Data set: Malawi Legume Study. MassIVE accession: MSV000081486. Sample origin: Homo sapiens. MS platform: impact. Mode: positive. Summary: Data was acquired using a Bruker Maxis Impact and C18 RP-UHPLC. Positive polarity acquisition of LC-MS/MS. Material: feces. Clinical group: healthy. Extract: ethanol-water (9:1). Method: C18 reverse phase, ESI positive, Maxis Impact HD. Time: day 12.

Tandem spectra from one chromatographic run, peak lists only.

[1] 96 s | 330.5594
162.056 | 100%,
282.029 | 42%,
246.010 | 33%,
300.034 | 31%,
238.037 | 28%,
190.050 | 25%,
208.059 | 19%,
174.022 | 19%,
220.028 | 18%,
283.042 | 18%,
163.057 | 18%,
264.021 | 18%,
149.067 | 15%,
210.043 | 12%,
202.019 | 12%,
182.086 | 9%,
206.126 | 9%,
259.212 | 9%,
144.047 | 8%,
209.040 | 8%,
227.171 | 7%,
143.885 | 7%

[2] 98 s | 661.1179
453.057 | 100%,
282.029 | 66%,
264.022 | 38%,
454.070 | 34%,
471.070 | 23%,
472.078 | 23%,
208.061 | 16%,
283.030 | 15%,
455.076 | 12%,
494.098 | 12%,
532.966 | 12%,
582.032 | 11%,
573.610 | 10%,
457.083 | 9%,
480.022 | 9%,
359.043 | 9%,
273.036 | 9%,
408.998 | 9%,
489.093 | 9%,
151.064 | 8%,
202.015 | 8%,
243.014 | 8%

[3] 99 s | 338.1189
336.228 | 100%,
206.118 | 99%,
207.120 | 12%,
130.065 | 7%,
309.103 | 7%,
136.930 | 7%,
188.176 | 6%,
282.027 | 5%,
148.067 | 5%,
171.143 | 5%,
144.046 | 4%,
106.138 | 4%,
252.912 | 4%,
238.007 | 4%,
244.023 | 4%,
318.220 | 4%,
243.980 | 4%,
297.951 | 4%,
149.058 | 4%,
233.745 | 4%,
297.279 | 4%,
107.048 | 4%

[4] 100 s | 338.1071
206.118 | 100%,
336.229 | 81%,
338.107 | 33%,
207.120 | 18%,
107.051 | 16%,
324.033 | 9%,
282.026 | 8%,
294.845 | 8%,
149.062 | 8%,
120.078 | 7%,
289.108 | 6%,
283.032 | 6%,
100.080 | 6%,
302.039 | 6%,
305.002 | 6%,
237.165 | 6%,
196.024 | 5%,
136.988 | 5%,
260.045 | 5%,
295.922 | 5%,
188.103 | 5%,
255.098 | 5%

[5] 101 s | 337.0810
206.118 | 100%,
130.067 | 25%,
171.146 | 21%,
285.042 | 18%,
207.122 | 16%,
192.071 | 13%,
238.039 | 13%,
211.102 | 12%,
114.076 | 11%,
188.977 | 11%,
261.135 | 11%,
171.090 | 11%,
320.159 | 10%,
241.947 | 10%,
206.076 | 9%,
277.054 | 9%,
196.068 | 9%,
300.046 | 8%,
232.883 | 8%,
180.149 | 8%,
220.029 | 8%,
266.022 | 8%

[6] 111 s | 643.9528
641.002 | 100%,
444.917 | 59%,
302.156 | 49%,
641.240 | 49%,
364.033 | 45%,
506.173 | 45%,
284.084 | 41%,
343.219 | 41%,
619.024 | 41%,
350.013 | 39%,
399.064 | 39%,
557.912 | 39%,
618.726 | 39%,
518.492 | 36%,
641.511 | 36%,
219.016 | 33%,
542.712 | 33%,
494.780 | 32%,
329.079 | 30%,
521.995 | 30%,
552.061 | 30%,
482.933 | 29%

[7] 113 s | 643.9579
643.955 | 100%,
622.034 | 40%,
641.010 | 36%,
296.037 | 31%,
270.947 | 30%,
462.118 | 30%,
519.510 | 30%,
446.439 | 29%,
509.492 | 28%,
480.572 | 27%,
641.509 | 27%,
378.135 | 26%,
151.006 | 25%,
426.956 | 25%,
229.016 | 23%,
514.055 | 23%,
524.890 | 22%,
546.625 | 22%,
519.122 | 21%,
607.475 | 21%,
626.298 | 21%,
119.050 | 20%

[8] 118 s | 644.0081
644.011 | 100%,
640.992 | 6%,
602.023 | 4%,
368.894 | 4%,
479.715 | 3%,
602.505 | 3%,
291.958 | 3%,
505.960 | 3%,
641.510 | 3%,
538.016 | 3%,
498.366 | 3%,
599.948 | 3%,
603.983 | 3%,
390.864 | 3%,
404.171 | 3%,
346.834 | 2%,
435.116 | 2%,
466.771 | 2%,
516.144 | 2%,
541.491 | 2%,
569.681 | 2%,
577.774 | 2%

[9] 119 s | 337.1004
337.105 | 100%,
206.116 | 6%,
319.197 | 5%,
276.214 | 4%,
331.213 | 4%,
321.188 | 4%,
113.129 | 3%,
311.170 | 3%,
227.123 | 3%,
243.057 | 3%,
195.135 | 3%,
116.077 | 3%,
161.101 | 2%,
169.975 | 2%,
318.193 | 2%,
329.673 | 2%,
269.052 | 2%,
188.183 | 2%,
198.085 | 2%,
244.090 | 2%,
121.061 | 2%,
247.020 | 2%

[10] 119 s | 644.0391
487.409 | 100%,
378.663 | 92%,
641.014 | 84%,
277.079 | 82%,
442.146 | 80%,
570.888 | 73%,
641.518 | 71%,
281.946 | 65%,
83.026 | 63%,
585.171 | 63%,
622.032 | 63%,
231.054 | 61%,
173.055 | 57%,
398.001 | 57%,
473.513 | 55%,
294.970 | 53%,
453.006 | 53%,
521.986 | 51%,
268.976 | 49%,
393.967 | 49%,
448.151 | 49%,
361.917 | 47%

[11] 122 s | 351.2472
206.120 | 100%,
351.251 | 29%,
165.093 | 10%,
257.169 | 9%,
157.133 | 8%,
150.053 | 8%,
192.891 | 7%,
196.034 | 7%,
128.107 | 7%,
178.074 | 7%,
333.216 | 7%,
129.051 | 7%,
207.121 | 7%,
277.181 | 6%,
288.935 | 6%,
148.075 | 6%,
250.043 | 6%,
294.125 | 6%,
349.011 | 6%,
191.068 | 5%,
201.023 | 5%,
204.935 | 5%

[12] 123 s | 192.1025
192.104 | 100%,
158.085 | 13%,
119.005 | 10%,
172.058 | 10%,
135.043 | 10%,
108.984 | 9%,
134.023 | 8%,
178.042 | 8%,
114.021 | 8%,
145.018 | 7%,
170.973 | 7%,
131.051 | 6%,
81.070 | 5%,
116.000 | 5%,
150.075 | 5%,
166.010 | 5%

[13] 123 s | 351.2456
206.117 | 100%,
351.246 | 48%,
207.123 | 15%,
128.104 | 7%,
107.051 | 6%,
149.057 | 6%,
109.052 | 5%,
267.997 | 5%,
285.005 | 5%,
206.070 | 4%,
343.160 | 4%,
245.116 | 4%,
289.182 | 4%,
86.096 | 4%,
132.097 | 4%,
99.987 | 3%,
120.978 | 3%,
198.052 | 3%,
334.214 | 3%,
161.016 | 3%,
202.122 | 3%,
291.041 | 3%

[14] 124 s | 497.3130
497.311 | 100%,
147.045 | 13%,
363.254 | 13%,
204.102 | 12%,
85.069 | 11%,
202.113 | 10%,
339.227 | 10%,
219.913 | 10%,
238.951 | 10%,
263.181 | 10%,
314.939 | 10%,
377.247 | 10%,
431.361 | 9%,
449.013 | 9%,
382.120 | 9%,
416.964 | 9%,
427.503 | 9%,
393.168 | 9%,
140.062 | 9%,
291.950 | 9%,
302.102 | 9%,
140.043 | 8%

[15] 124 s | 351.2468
206.118 | 100%,
351.247 | 28%,
207.122 | 22%,
128.104 | 11%,
333.225 | 6%,
121.000 | 6%,
182.078 | 5%,
149.058 | 5%,
332.240 | 5%,
273.930 | 5%,
129.106 | 5%,
145.137 | 5%,
86.092 | 4%,
252.117 | 4%,
277.991 | 4%,
294.955 | 4%,
229.079 | 4%,
239.068 | 4%,
324.877 | 4%,
115.087 | 4%,
328.128 | 4%,
168.996 | 4%

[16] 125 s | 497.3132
497.314 | 100%,
377.252 | 19%,
147.044 | 10%,
362.236 | 9%,
373.209 | 8%,
378.256 | 8%,
358.165 | 8%,
361.237 | 8%,
348.037 | 8%,
395.007 | 8%,
410.104 | 8%,
391.130 | 7%,
364.437 | 7%,
429.221 | 7%,
391.080 | 7%,
474.260 | 7%,
144.065 | 6%,
155.118 | 6%,
361.331 | 6%,
433.075 | 6%,
305.147 | 6%,
434.030 | 6%

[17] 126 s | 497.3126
497.309 | 100%,
377.254 | 25%,
409.711 | 10%,
422.105 | 10%,
426.178 | 9%,
155.117 | 9%,
204.088 | 8%,
388.955 | 8%,
424.456 | 7%,
489.260 | 7%,
112.115 | 6%,
377.982 | 6%,
214.983 | 6%,
203.015 | 6%,
361.928 | 6%,
147.039 | 5%,
354.182 | 5%,
360.755 | 5%,
383.150 | 5%,
165.022 | 5%,
256.881 | 5%,
337.101 | 5%

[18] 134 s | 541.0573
271.031 | 100%,
156.012 | 45%,
272.034 | 17%,
363.004 | 12%,
273.027 | 12%,
388.136 | 7%,
108.043 | 7%,
297.168 | 7%,
425.150 | 6%,
457.037 | 6%,
465.163 | 5%,
390.662 | 5%,
179.025 | 5%,
274.036 | 5%,
204.091 | 4%,
318.149 | 4%,
181.058 | 4%,
293.037 | 4%,
398.078 | 4%,
504.046 | 4%,
185.060 | 4%,
92.049 | 4%

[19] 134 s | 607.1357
337.106 | 100%,
338.102 | 17%,
345.003 | 14%,
335.159 | 11%,
271.025 | 9%,
462.946 | 8%,
565.210 | 7%,
540.022 | 7%,
434.442 | 7%,
453.217 | 7%,
522.398 | 7%,
269.077 | 6%,
295.010 | 6%,
296.125 | 6%,
339.113 | 6%,
340.140 | 6%,
415.977 | 6%,
538.650 | 6%,
273.023 | 6%,
591.276 | 6%,
364.019 | 6%,
431.138 | 6%

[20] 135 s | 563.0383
293.014 | 100%,
294.016 | 11%,
311.019 | 11%,
271.026 | 10%,
262.078 | 7%,
140.006 | 7%,
156.014 | 7%,
295.016 | 7%,
184.014 | 6%,
398.194 | 6%,
475.558 | 6%,
363.009 | 5%,
145.052 | 5%,
413.952 | 5%,
293.207 | 5%,
394.259 | 5%,
420.053 | 5%,
429.770 | 5%,
195.111 | 5%,
132.888 | 5%,
205.021 | 5%,
259.108 | 5%

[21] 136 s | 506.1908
315.131 | 100%,
506.196 | 46%,
269.127 | 41%,
119.074 | 36%,
316.144 | 23%,
298.106 | 18%,
134.058 | 17%,
204.071 | 13%,
410.079 | 12%,
282.831 | 11%,
136.073 | 11%,
176.075 | 11%,
185.178 | 10%,
187.112 | 10%,
205.101 | 10%,
354.102 | 10%,
417.048 | 10%,
447.184 | 10%,
136.039 | 9%,
235.057 | 9%,
254.120 | 9%,
268.882 | 9%

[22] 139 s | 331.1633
331.161 | 100%,
149.061 | 17%,
86.098 | 6%,
231.170 | 5%,
150.068 | 5%,
127.035 | 3%,
185.166 | 3%,
245.032 | 3%,
171.055 | 3%,
229.992 | 3%,
133.013 | 3%,
204.031 | 3%,
213.158 | 3%,
247.938 | 3%,
329.152 | 3%,
81.071 | 3%,
165.067 | 3%,
215.135 | 3%,
316.121 | 2%,
326.899 | 2%,
84.974 | 2%,
196.087 | 2%

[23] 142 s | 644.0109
644.008 | 100%,
641.012 | 23%,
437.023 | 16%,
499.203 | 12%,
334.142 | 12%,
421.215 | 11%,
579.064 | 11%,
352.067 | 10%,
463.990 | 10%,
506.315 | 10%,
560.333 | 10%,
189.048 | 9%,
217.097 | 9%,
396.127 | 9%,
455.988 | 9%,
493.929 | 9%,
187.012 | 8%,
438.975 | 8%,
313.158 | 8%,
354.923 | 8%,
443.057 | 8%,
363.014 | 8%

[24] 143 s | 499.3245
496.299 | 100%,
497.304 | 30%,
499.330 | 13%,
467.278 | 10%,
225.091 | 5%,
468.277 | 5%,
479.279 | 5%,
213.091 | 4%,
129.139 | 3%,
155.119 | 3%,
226.096 | 3%,
206.116 | 3%,
230.207 | 2%,
253.086 | 2%,
495.293 | 2%,
479.224 | 2%,
101.081 | 2%,
277.185 | 2%

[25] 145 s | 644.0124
644.012 | 100%,
641.003 | 11%,
641.503 | 4%,
386.091 | 4%,
389.957 | 4%,
531.458 | 4%,
126.058 | 4%,
591.209 | 4%,
640.859 | 4%,
180.122 | 3%,
117.078 | 3%,
547.552 | 3%,
359.013 | 3%,
501.032 | 3%,
540.880 | 3%,
203.106 | 3%,
356.876 | 3%,
509.112 | 3%,
229.084 | 3%,
389.237 | 3%,
166.143 | 3%,
605.468 | 3%

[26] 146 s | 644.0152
644.015 | 100%,
641.508 | 12%,
296.304 | 6%,
388.160 | 6%,
519.079 | 6%,
229.117 | 6%,
564.641 | 6%,
572.560 | 5%,
628.653 | 5%,
641.458 | 5%,
641.005 | 5%,
215.138 | 5%,
532.300 | 5%,
538.748 | 5%,
351.063 | 5%,
420.460 | 5%,
435.935 | 5%,
623.035 | 5%,
425.206 | 5%,
299.102 | 4%,
523.045 | 4%,
624.209 | 4%

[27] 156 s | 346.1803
116.072 | 100%,
283.087 | 89%,
215.138 | 78%,
199.162 | 71%,
217.136 | 71%,
255.744 | 65%,
239.133 | 64%,
338.900 | 64%,
327.106 | 58%,
163.033 | 56%,
216.145 | 56%,
200.066 | 55%,
121.064 | 51%,
204.064 | 51%,
87.097 | 49%,
178.998 | 49%,
152.992 | 47%,
224.110 | 47%,
158.027 | 45%,
166.039 | 44%,
204.991 | 44%,
207.049 | 44%

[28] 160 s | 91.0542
91.055 | 100%,
87.929 | 11%,
86.017 | 5%

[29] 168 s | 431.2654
431.263 | 100%,
307.186 | 34%,
262.194 | 12%,
116.070 | 10%,
132.101 | 9%,
180.102 | 9%,
308.199 | 8%,
316.239 | 8%,
357.098 | 8%,
429.264 | 8%,
418.198 | 8%,
221.128 | 7%,
296.205 | 7%,
417.935 | 7%,
261.068 | 7%,
282.081 | 7%,
150.116 | 7%,
126.024 | 6%,
404.016 | 6%,
183.080 | 6%,
215.139 | 6%,
314.211 | 6%

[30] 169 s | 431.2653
431.265 | 100%,
307.187 | 19%,
253.156 | 10%,
267.169 | 9%,
429.197 | 8%,
195.116 | 7%,
371.911 | 7%,
325.991 | 6%,
161.102 | 5%,
180.100 | 5%,
199.099 | 5%,
203.147 | 5%,
415.181 | 5%,
222.273 | 5%,
236.130 | 5%,
250.146 | 5%,
314.099 | 5%,
409.479 | 5%,
204.162 | 5%,
231.156 | 5%,
308.186 | 5%,
193.109 | 4%

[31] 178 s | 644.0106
644.016 | 100%,
316.008 | 18%,
457.054 | 16%,
403.851 | 15%,
337.206 | 14%,
641.007 | 12%,
263.082 | 12%,
227.103 | 11%,
614.246 | 11%,
135.003 | 11%,
331.111 | 10%,
433.943 | 10%,
238.034 | 9%,
405.938 | 9%,
458.993 | 9%,
150.058 | 9%,
346.116 | 9%,
592.632 | 9%,
414.181 | 9%,
519.169 | 9%,
565.424 | 9%,
569.529 | 9%

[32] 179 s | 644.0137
644.009 | 100%,
254.958 | 11%,
389.796 | 11%,
505.364 | 11%,
542.705 | 11%,
544.530 | 11%,
236.095 | 10%,
240.133 | 10%,
484.477 | 10%,
176.042 | 9%,
532.916 | 9%,
412.970 | 9%,
409.098 | 8%,
508.838 | 8%,
509.694 | 8%,
536.302 | 8%,
346.017 | 8%,
536.220 | 8%,
431.808 | 8%,
603.968 | 8%,
273.006 | 7%,
454.923 | 7%

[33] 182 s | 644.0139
644.012 | 100%,
275.148 | 10%,
465.094 | 10%,
362.090 | 9%,
495.705 | 8%,
217.128 | 7%,
534.449 | 7%,
181.071 | 7%,
481.928 | 7%,
497.142 | 7%,
317.020 | 7%,
580.795 | 7%,
425.187 | 6%,
313.159 | 6%,
335.035 | 6%,
379.943 | 6%,
167.105 | 6%,
456.422 | 6%,
188.979 | 6%,
366.836 | 6%,
169.097 | 5%,
468.174 | 5%

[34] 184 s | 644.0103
644.007 | 100%,
602.014 | 14%,
623.034 | 10%,
578.931 | 9%,
169.098 | 8%,
563.291 | 8%,
381.150 | 8%,
226.076 | 8%,
442.938 | 8%,
569.303 | 8%,
564.431 | 8%,
123.076 | 7%,
505.109 | 7%,
523.193 | 7%,
215.136 | 7%,
577.021 | 7%,
210.148 | 7%,
626.810 | 7%,
334.982 | 6%,
406.094 | 6%,
514.581 | 6%,
609.007 | 6%

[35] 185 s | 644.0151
644.010 | 100%,
622.019 | 10%,
554.664 | 9%,
567.942 | 9%,
641.008 | 9%,
157.082 | 8%,
427.296 | 7%,
567.103 | 7%,
632.891 | 7%,
641.332 | 7%,
269.091 | 6%,
342.034 | 6%,
585.932 | 6%,
230.144 | 6%,
353.060 | 6%,
151.075 | 5%,
215.107 | 5%,
456.546 | 5%,
146.091 | 5%,
342.235 | 5%,
380.939 | 5%,
466.232 | 5%

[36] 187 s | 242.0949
242.095 | 100%,
137.059 | 25%,
222.086 | 11%,
197.015 | 9%,
215.023 | 7%,
179.004 | 5%,
228.033 | 5%,
160.993 | 4%,
214.071 | 4%,
112.074 | 4%,
217.029 | 4%,
139.073 | 3%,
122.036 | 3%,
186.058 | 3%,
229.083 | 3%,
138.063 | 3%,
198.078 | 3%,
216.082 | 3%,
170.038 | 3%,
221.096 | 3%,
229.039 | 3%,
235.082 | 2%

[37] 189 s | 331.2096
331.209 | 100%,
149.058 | 11%,
329.186 | 10%,
226.099 | 6%,
210.109 | 4%,
297.226 | 4%,
153.013 | 4%,
279.254 | 4%,
264.921 | 4%,
289.959 | 4%,
130.105 | 3%,
231.099 | 3%,
270.104 | 3%,
133.069 | 3%,
206.917 | 3%,
313.132 | 3%,
329.099 | 3%,
171.097 | 3%,
124.086 | 2%,
136.078 | 2%,
137.061 | 2%,
156.076 | 2%

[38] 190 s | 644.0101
644.006 | 100%,
640.995 | 23%,
435.145 | 15%,
326.399 | 14%,
639.808 | 11%,
185.047 | 11%,
602.003 | 11%,
641.506 | 11%,
588.682 | 10%,
333.194 | 10%,
598.976 | 10%,
608.725 | 10%,
83.020 | 9%,
509.193 | 9%,
145.091 | 9%,
396.953 | 9%,
337.044 | 9%,
505.281 | 9%,
550.317 | 9%,
194.079 | 8%,
232.993 | 8%,
452.466 | 8%

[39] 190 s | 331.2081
331.209 | 100%,
149.062 | 20%,
329.189 | 16%,
308.102 | 5%,
309.098 | 5%,
277.038 | 5%,
237.061 | 4%,
238.191 | 4%,
124.021 | 4%,
221.154 | 4%,
230.083 | 4%,
227.959 | 4%,
307.064 | 4%,
318.058 | 4%,
224.939 | 4%,
235.085 | 4%,
152.071 | 4%,
277.215 | 4%,
267.142 | 3%,
197.134 | 3%,
296.256 | 3%,
307.050 | 3%

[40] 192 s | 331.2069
331.210 | 100%,
149.060 | 26%,
183.070 | 9%,
235.126 | 7%,
301.009 | 7%,
191.144 | 7%,
252.100 | 7%,
141.005 | 7%,
180.093 | 7%,
303.178 | 6%,
138.054 | 6%,
304.966 | 6%,
240.091 | 6%,
272.081 | 6%,
256.042 | 5%,
278.098 | 5%,
286.037 | 5%,
148.075 | 5%,
153.094 | 5%,
276.084 | 5%,
251.127 | 5%,
284.930 | 5%

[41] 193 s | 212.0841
212.084 | 100%,
167.069 | 17%,
107.052 | 14%,
190.893 | 14%,
168.049 | 13%,
202.122 | 13%,
206.053 | 13%,
131.054 | 12%,
193.101 | 12%,
133.068 | 12%,
176.084 | 11%,
189.096 | 11%,
152.087 | 10%,
164.062 | 9%,
195.075 | 9%,
198.078 | 8%,
84.959 | 8%,
202.103 | 8%,
186.025 | 8%,
162.071 | 7%,
105.037 | 7%,
148.075 | 7%

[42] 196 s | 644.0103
644.008 | 100%,
487.266 | 17%,
578.485 | 13%,
408.148 | 12%,
342.262 | 12%,
425.001 | 12%,
639.330 | 12%,
455.079 | 11%,
330.179 | 11%,
343.165 | 11%,
416.369 | 11%,
595.901 | 11%,
622.015 | 11%,
348.984 | 10%,
355.204 | 10%,
429.183 | 10%,
520.515 | 10%,
411.163 | 10%,
504.245 | 10%,
261.166 | 10%,
105.067 | 9%,
283.151 | 9%

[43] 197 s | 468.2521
468.256 | 100%,
344.173 | 58%,
447.094 | 30%,
384.209 | 12%,
212.136 | 11%,
465.359 | 11%,
179.098 | 11%,
196.106 | 11%,
271.137 | 11%,
277.000 | 11%,
302.159 | 11%,
305.052 | 11%,
343.111 | 11%,
423.075 | 11%,
348.060 | 10%,
465.194 | 10%,
301.150 | 10%,
343.160 | 10%,
187.141 | 9%,
223.159 | 9%,
313.215 | 9%,
341.066 | 9%

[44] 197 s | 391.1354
313.106 | 100%,
355.117 | 74%,
373.132 | 45%,
281.082 | 26%,
314.105 | 17%,
360.009 | 16%,
356.122 | 16%,
267.064 | 13%,
304.112 | 13%,
301.107 | 13%,
339.239 | 12%,
228.918 | 12%,
254.091 | 11%,
355.051 | 11%,
241.040 | 10%,
295.095 | 10%,
271.070 | 10%,
266.057 | 9%,
309.110 | 9%,
307.141 | 9%,
177.055 | 8%,
294.905 | 8%

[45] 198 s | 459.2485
459.245 | 100%,
281.186 | 77%,
137.062 | 34%,
264.167 | 22%,
282.186 | 18%,
103.122 | 14%,
265.171 | 11%,
267.067 | 11%,
457.179 | 11%,
86.092 | 9%,
343.110 | 9%,
349.211 | 8%,
111.119 | 8%,
280.138 | 8%,
118.085 | 8%,
234.028 | 8%,
248.051 | 8%,
215.083 | 7%,
377.109 | 7%,
378.697 | 7%,
385.064 | 7%,
405.355 | 7%

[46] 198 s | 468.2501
468.249 | 100%,
344.171 | 77%,
285.160 | 24%,
345.175 | 22%,
283.149 | 13%,
225.144 | 11%,
269.130 | 10%,
465.208 | 10%,
343.165 | 10%,
315.104 | 9%,
447.087 | 9%,
211.121 | 9%,
341.137 | 9%,
461.682 | 9%,
86.095 | 8%,
270.131 | 8%,
365.073 | 8%,
357.075 | 7%,
402.211 | 7%,
466.244 | 7%,
353.104 | 6%,
409.198 | 6%

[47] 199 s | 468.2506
468.245 | 100%,
344.175 | 48%,
345.177 | 15%,
271.146 | 11%,
285.162 | 10%,
225.144 | 9%,
270.134 | 8%,
211.118 | 7%,
343.164 | 7%,
327.142 | 7%,
212.130 | 7%,
466.211 | 6%,
223.122 | 6%,
286.165 | 5%,
433.409 | 5%,
189.166 | 5%,
197.111 | 5%,
406.909 | 5%,
421.161 | 5%,
376.670 | 4%,
356.106 | 4%,
227.147 | 4%

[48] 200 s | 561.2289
561.233 | 100%,
275.140 | 5%,
286.113 | 5%,
301.166 | 5%,
339.311 | 5%,
275.103 | 4%,
306.159 | 4%,
209.957 | 4%,
308.141 | 4%,
139.012 | 4%,
495.024 | 4%,
465.260 | 4%,
285.123 | 4%,
501.194 | 4%,
557.560 | 4%,
417.448 | 4%,
445.902 | 4%,
147.045 | 3%,
486.804 | 3%,
298.087 | 3%,
385.145 | 3%,
140.891 | 3%

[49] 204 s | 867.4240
440.178 | 100%,
867.425 | 59%,
180.101 | 35%,
441.188 | 20%,
303.172 | 17%,
565.275 | 11%,
166.082 | 7%,
609.900 | 7%,
162.099 | 7%,
566.270 | 7%,
181.100 | 7%,
441.152 | 6%,
504.460 | 6%,
593.325 | 6%,
291.167 | 6%,
354.163 | 6%,
458.086 | 6%,
602.947 | 6%,
699.582 | 6%,
766.485 | 6%,
179.100 | 5%,
220.141 | 5%

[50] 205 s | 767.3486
519.196 | 100%,
767.354 | 67%,
520.207 | 35%,
519.140 | 12%,
383.189 | 10%,
484.069 | 10%,
521.208 | 10%,
470.829 | 9%,
542.540 | 9%,
305.002 | 8%,
480.045 | 8%,
313.079 | 8%,
498.546 | 8%,
643.269 | 8%,
689.839 | 8%,
765.339 | 8%,
172.933 | 7%,
625.274 | 7%,
162.091 | 7%,
325.924 | 7%,
691.304 | 7%,
502.463 | 7%

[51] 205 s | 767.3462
519.197 | 100%,
767.341 | 94%,
520.194 | 20%,
765.348 | 16%,
343.165 | 15%,
764.337 | 11%,
521.194 | 10%,
458.250 | 9%,
653.506 | 9%,
649.226 | 9%,
763.809 | 8%,
487.211 | 8%,
705.432 | 8%,
240.102 | 8%,
408.104 | 8%,
416.928 | 7%,
453.707 | 7%,
611.173 | 7%,
269.148 | 7%,
385.175 | 7%,
604.954 | 7%,
639.157 | 7%

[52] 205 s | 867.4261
440.178 | 100%,
180.103 | 61%,
867.439 | 51%,
441.186 | 42%,
303.168 | 37%,
422.168 | 17%,
433.140 | 16%,
565.254 | 16%,
469.242 | 14%,
166.084 | 11%,
247.067 | 10%,
322.122 | 10%,
706.852 | 10%,
250.156 | 9%,
293.102 | 9%,
439.174 | 9%,
624.046 | 9%,
698.524 | 9%,
129.106 | 9%,
355.175 | 9%,
564.397 | 9%,
864.344 | 9%

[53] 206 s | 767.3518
767.351 | 100%,
519.199 | 79%,
343.160 | 19%,
765.315 | 17%,
520.210 | 17%,
765.358 | 13%,
164.070 | 11%,
519.155 | 10%,
617.680 | 9%,
764.335 | 9%,
659.256 | 9%,
434.241 | 9%,
521.224 | 9%,
604.842 | 9%,
307.019 | 8%,
567.148 | 8%,
641.261 | 8%,
530.081 | 8%,
644.010 | 8%,
256.115 | 8%,
407.983 | 8%,
505.032 | 8%

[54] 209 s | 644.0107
644.014 | 100%,
602.036 | 10%,
604.220 | 10%,
548.154 | 8%,
177.055 | 7%,
436.293 | 7%,
608.552 | 7%,
641.235 | 7%,
493.714 | 7%,
526.892 | 7%,
527.105 | 7%,
531.369 | 7%,
586.938 | 7%,
514.054 | 6%,
541.023 | 6%,
640.179 | 6%,
318.957 | 6%,
337.199 | 6%,
478.971 | 6%,
496.126 | 6%,
313.202 | 6%,
531.335 | 6%

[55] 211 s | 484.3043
484.307 | 100%,
360.140 | 11%,
110.068 | 9%,
149.056 | 9%,
312.877 | 9%,
379.243 | 8%,
187.102 | 7%,
445.261 | 7%,
481.181 | 7%,
188.069 | 7%,
273.108 | 7%,
341.123 | 7%,
152.068 | 6%,
200.988 | 6%,
308.107 | 6%,
346.917 | 6%,
408.689 | 6%,
254.202 | 6%,
307.237 | 6%,
466.284 | 6%,
431.142 | 6%,
193.124 | 5%

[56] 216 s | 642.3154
642.317 | 100%,
456.556 | 7%,
496.142 | 7%,
367.077 | 7%,
508.109 | 7%,
540.982 | 6%,
581.997 | 6%,
639.189 | 6%,
129.061 | 6%,
512.748 | 6%,
84.081 | 6%,
270.908 | 6%,
292.142 | 6%,
609.137 | 6%,
315.153 | 5%,
401.161 | 5%,
495.904 | 5%,
255.071 | 5%,
460.076 | 5%,
515.246 | 5%,
517.322 | 5%,
145.103 | 5%

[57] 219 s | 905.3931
905.395 | 100%,
597.215 | 4%,
595.199 | 3%,
391.112 | 3%,
475.196 | 3%,
244.095 | 3%,
255.216 | 2%,
564.080 | 2%,
326.111 | 2%,
489.200 | 2%,
767.331 | 2%,
433.794 | 2%,
657.223 | 2%,
903.429 | 2%,
532.107 | 2%,
489.584 | 2%,
634.169 | 2%,
175.026 | 2%,
483.660 | 2%,
560.339 | 2%,
612.224 | 2%,
748.982 | 2%

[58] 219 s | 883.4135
323.092 | 100%,
883.412 | 63%,
617.251 | 56%,
439.188 | 45%,
201.052 | 27%,
256.062 | 24%,
291.067 | 23%,
423.163 | 21%,
422.164 | 19%,
324.099 | 15%,
298.120 | 15%,
440.194 | 15%,
493.208 | 15%,
618.254 | 13%,
368.989 | 12%,
316.145 | 11%,
394.164 | 11%,
495.327 | 11%,
137.060 | 11%,
609.006 | 10%,
773.680 | 9%,
299.109 | 9%

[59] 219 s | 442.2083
267.171 | 100%,
137.057 | 35%,
268.173 | 31%,
439.187 | 28%,
250.144 | 27%,
323.092 | 22%,
291.066 | 16%,
152.109 | 13%,
139.080 | 13%,
151.080 | 13%,
133.031 | 12%,
177.051 | 12%,
442.208 | 12%,
256.070 | 12%,
314.996 | 12%,
315.145 | 12%,
297.052 | 11%,
319.872 | 11%,
349.171 | 11%,
440.202 | 11%,
383.102 | 11%,
403.987 | 11%

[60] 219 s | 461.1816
461.184 | 100%,
238.076 | 12%,
372.655 | 11%,
396.658 | 11%,
221.092 | 10%,
431.158 | 10%,
85.029 | 10%,
459.102 | 9%,
221.010 | 8%,
292.118 | 8%,
339.917 | 8%,
364.142 | 8%,
399.091 | 8%,
201.131 | 8%,
154.964 | 8%,
235.165 | 8%,
283.127 | 8%,
299.098 | 8%,
365.114 | 8%,
392.137 | 8%,
447.682 | 8%,
167.808 | 7%

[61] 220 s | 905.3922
905.394 | 100%,
903.390 | 4%,
132.989 | 2%,
598.239 | 2%,
862.786 | 2%,
611.233 | 2%,
475.180 | 2%,
609.027 | 2%,
351.093 | 2%,
855.536 | 2%,
489.182 | 2%,
889.336 | 2%,
613.306 | 2%,
682.285 | 2%,
724.302 | 2%,
811.323 | 2%,
902.825 | 2%,
376.109 | 1%,
391.083 | 1%,
774.224 | 1%,
579.202 | 1%,
599.237 | 1%

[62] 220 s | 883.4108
323.094 | 100%,
617.250 | 88%,
883.402 | 75%,
439.190 | 55%,
324.093 | 42%,
315.138 | 31%,
618.248 | 30%,
201.055 | 26%,
250.148 | 21%,
298.109 | 20%,
291.078 | 16%,
561.226 | 15%,
437.168 | 14%,
458.944 | 13%,
491.591 | 13%,
493.196 | 12%,
382.199 | 11%,
570.026 | 11%,
383.348 | 10%,
259.087 | 10%,
215.078 | 9%,
257.066 | 9%

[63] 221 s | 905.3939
905.393 | 100%,
903.374 | 18%,
635.099 | 6%,
887.338 | 6%,
597.234 | 6%,
875.342 | 6%,
396.124 | 5%,
81.035 | 5%,
344.967 | 5%,
435.888 | 5%,
460.271 | 5%,
783.460 | 5%,
889.306 | 5%,
596.131 | 5%,
835.822 | 5%,
856.785 | 5%,
461.194 | 5%,
623.972 | 5%,
349.065 | 5%,
641.119 | 5%,
787.541 | 5%,
259.111 | 4%
